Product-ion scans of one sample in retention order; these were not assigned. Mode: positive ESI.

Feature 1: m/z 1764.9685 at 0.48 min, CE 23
515.443,908  515.655,999  554.006,885  708.090,855  775.487,981  836.577,987

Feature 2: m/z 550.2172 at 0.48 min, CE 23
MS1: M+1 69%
94.013,594  201.883,594  202.066,999  222.775,598  226.910,530  508.421,563

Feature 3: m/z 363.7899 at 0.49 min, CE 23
109.898,999  116.964,988  117.938,886

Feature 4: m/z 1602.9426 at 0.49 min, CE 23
153.164,893  164.492,853  220.400,880  385.016,833  630.973,888  853.005,925  968.587,999  1415.261,834  1559.991,864  1589.604,973

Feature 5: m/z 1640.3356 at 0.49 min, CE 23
169.140,844  188.017,837  202.213,811  266.617,999  525.479,834  538.128,824  551.014,980  624.425,924  745.908,977  1048.548,839

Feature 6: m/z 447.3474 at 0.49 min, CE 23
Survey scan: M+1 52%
75.009,999  89.075,701  207.243,695  212.022,765  330.012,821

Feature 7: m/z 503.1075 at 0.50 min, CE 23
83.111,291  152.074,297  202.089,493  248.909,362  281.051,376  299.062,999  359.029,432  415.036,766  422.240,328

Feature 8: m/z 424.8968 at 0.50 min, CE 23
273.133,846  284.700,999  288.308,844  336.277,980  344.287,840  346.018,969

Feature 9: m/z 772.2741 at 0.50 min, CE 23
100.101,859  102.976,882  165.946,785  170.799,828  177.906,739  211.074,746  337.399,837  475.779,771  579.957,847  706.150,999

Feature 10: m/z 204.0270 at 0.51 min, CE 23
53.673,178  54.844,170  59.692,157  66.082,163  69.134,169  117.337,159  204.027,999

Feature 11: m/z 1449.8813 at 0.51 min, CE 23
214.797,817  273.800,999  340.386,818  558.609,989  840.769,987  1120.660,820  1174.634,942

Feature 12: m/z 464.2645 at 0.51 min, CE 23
50.545,999  56.516,846  60.934,879  80.613,941  102.429,881  116.682,904  122.503,819  135.105,966  199.190,890  289.600,998

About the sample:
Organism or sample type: Homo sapiens
Mass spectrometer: Thermo Orbitrap Exploris 240
Preparation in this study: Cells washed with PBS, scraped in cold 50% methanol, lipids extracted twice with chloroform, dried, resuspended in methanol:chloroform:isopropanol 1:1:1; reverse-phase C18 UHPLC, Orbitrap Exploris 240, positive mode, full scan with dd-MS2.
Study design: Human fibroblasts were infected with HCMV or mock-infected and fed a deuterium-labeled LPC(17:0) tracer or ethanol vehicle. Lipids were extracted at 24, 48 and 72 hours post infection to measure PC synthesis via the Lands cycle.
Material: cultured fibroblast cells
Treatment: mock infection
Time: 48 hours post infection
Strain: HFF-hTERT fibroblasts
Study: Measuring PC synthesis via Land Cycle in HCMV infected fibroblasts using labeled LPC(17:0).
